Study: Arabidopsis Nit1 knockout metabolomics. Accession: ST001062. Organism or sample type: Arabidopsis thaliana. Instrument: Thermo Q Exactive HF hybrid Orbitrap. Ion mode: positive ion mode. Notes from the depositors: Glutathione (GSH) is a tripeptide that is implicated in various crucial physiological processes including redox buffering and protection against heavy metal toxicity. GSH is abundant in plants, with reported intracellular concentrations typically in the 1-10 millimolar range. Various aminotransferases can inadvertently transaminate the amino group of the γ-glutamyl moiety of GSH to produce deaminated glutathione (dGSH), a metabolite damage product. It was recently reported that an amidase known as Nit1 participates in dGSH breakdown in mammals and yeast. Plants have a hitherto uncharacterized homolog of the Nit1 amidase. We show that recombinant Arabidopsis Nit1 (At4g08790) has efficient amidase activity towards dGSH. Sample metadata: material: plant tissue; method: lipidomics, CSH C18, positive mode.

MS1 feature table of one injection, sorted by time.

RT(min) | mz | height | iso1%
6.73 | 492.442 | 6.0e5 | 48
6.73 | 137.127 | 5.2e5 | -
6.73 | 693.565 | 5.0e5 | 41
6.74 | 569.435 | 1.4e6 | -
6.74 | 695.614 | 1.3e6 | 60
6.74 | 886.692 | 1.1e6 | 57
6.74 | 730.651 | 1.0e6 | 60
6.74 | 786.604 | 6.4e5 | 51
6.75 | 909.603 | 5.0e5 | 16
6.77 | 591.497 | 2.6e6 | -
6.77 | 907.596 | 2.6e6 | 67
6.77 | 586.542 | 2.2e6 | 37
6.77 | 551.504 | 1.2e6 | 33
6.77 | 891.541 | 8.7e5 | 56
6.79 | 592.500 | 9.5e5 | 21
6.81 | 187.062 | 9.6e5 | -
6.82 | 786.676 | 8.8e5 | 49
6.82 | 791.632 | 8.2e5 | 63
6.82 | 751.639 | 7.5e5 | 68
6.82 | 188.055 | 6.7e5 | -
6.82 | 800.656 | 5.3e5 | -
6.83 | 324.217 | 3.4e6 | -
6.83 | 131.163 | 1.7e6 | -
6.84 | 612.557 | 4.2e6 | 41
6.84 | 758.223 | 4.1e6 | 73
6.84 | 617.513 | 3.1e6 | 44
6.84 | 693.566 | 2.0e6 | 45
6.84 | 748.662 | 1.6e6 | 58
6.84 | 131.163 | 1.4e6 | -
6.84 | 688.610 | 8.6e5 | 45
6.84 | 552.433 | 7.9e5 | -
6.84 | 550.630 | 7.8e5 | 50
6.84 | 577.520 | 6.4e5 | 39
6.84 | 640.589 | 6.3e5 | 34
6.85 | 894.620 | 2.1e6 | 55
6.85 | 784.661 | 1.2e6 | 61
6.85 | 749.624 | 8.1e5 | 77
6.85 | 916.603 | 7.3e5 | 78
6.85 | 325.221 | 6.3e5 | -
6.85 | 789.617 | 6.1e5 | 61
6.87 | 695.614 | 5.7e5 | 47
6.87 | 842.665 | 2.3e6 | 52
6.87 | 191.107 | 1.1e6 | 12
6.88 | 664.625 | 2.3e6 | 43
6.88 | 679.620 | 1.2e6 | 55
6.88 | 686.607 | 1.0e6 | 45
6.88 | 760.699 | 7.0e5 | 62
6.88 | 822.566 | 6.2e5 | -
6.88 | 923.292 | 5.3e5 | 75
6.88 | 976.739 | 5.0e5 | 46
6.89 | 732.667 | 3.0e6 | 53
6.89 | 737.623 | 1.4e6 | 55
6.89 | 714.657 | 9.8e5 | 53
6.90 | 638.609 | 2.5e6 | 40
6.90 | 214.102 | 1.3e6 | -
6.91 | 424.794 | 1.6e6 | 58
6.91 | 660.592 | 1.0e6 | -
6.91 | 617.603 | 8.1e5 | 52
6.92 | 857.628 | 1.4e6 | 51
6.92 | 848.582 | 1.2e6 | 57
6.92 | 852.675 | 1.1e6 | 56
6.92 | 209.081 | 8.5e5 | 7
6.92 | 682.636 | 8.0e5 | -
6.92 | 191.071 | 5.8e5 | -
6.92 | 704.618 | 5.7e5 | 41
6.93 | 214.080 | 1.5e6 | -
6.94 | 850.676 | 1.8e6 | 53
6.94 | 828.694 | 1.3e6 | 48
6.94 | 656.620 | 9.0e5 | 40
6.94 | 436.343 | 8.9e5 | -
6.94 | 242.121 | 7.1e5 | -
6.94 | 812.619 | 6.4e5 | 57
6.94 | 805.612 | 5.9e5 | 52
6.94 | 690.602 | 5.6e5 | 58
6.94 | 678.604 | 5.4e5 | -
6.95 | 869.560 | 2.0e6 | 71
6.95 | 887.570 | 1.6e6 | 65
6.95 | 668.620 | 8.2e5 | 52
6.96 | 366.264 | 1.7e6 | -
6.96 | 901.549 | 1.8e6 | 78
6.97 | 413.267 | 1.4e6 | 26
6.98 | 411.787 | 8.3e5 | 54
6.99 | 643.529 | 5.3e6 | 40
6.99 | 214.074 | 5.8e5 | -
7.01 | 629.551 | 8.7e5 | 42
7.01 | 692.622 | 7.4e5 | 52
7.02 | 648.537 | 6.5e5 | 50
7.03 | 848.617 | 1.6e6 | 41
7.04 | 826.634 | 5.2e6 | 50
7.04 | 821.680 | 1.5e6 | 59
7.04 | 906.702 | 7.5e5 | 50
7.04 | 816.725 | 4.2e6 | 59
7.04 | 236.168 | 1.7e6 | -
7.04 | 494.530 | 1.3e6 | 33
7.05 | 822.600 | 3.8e6 | 55
7.05 | 868.681 | 1.4e6 | 60
7.05 | 806.535 | 1.1e6 | 52
7.05 | 844.582 | 1.0e6 | 51
7.05 | 887.570 | 8.3e5 | -
7.07 | 880.686 | 1.9e6 | 66
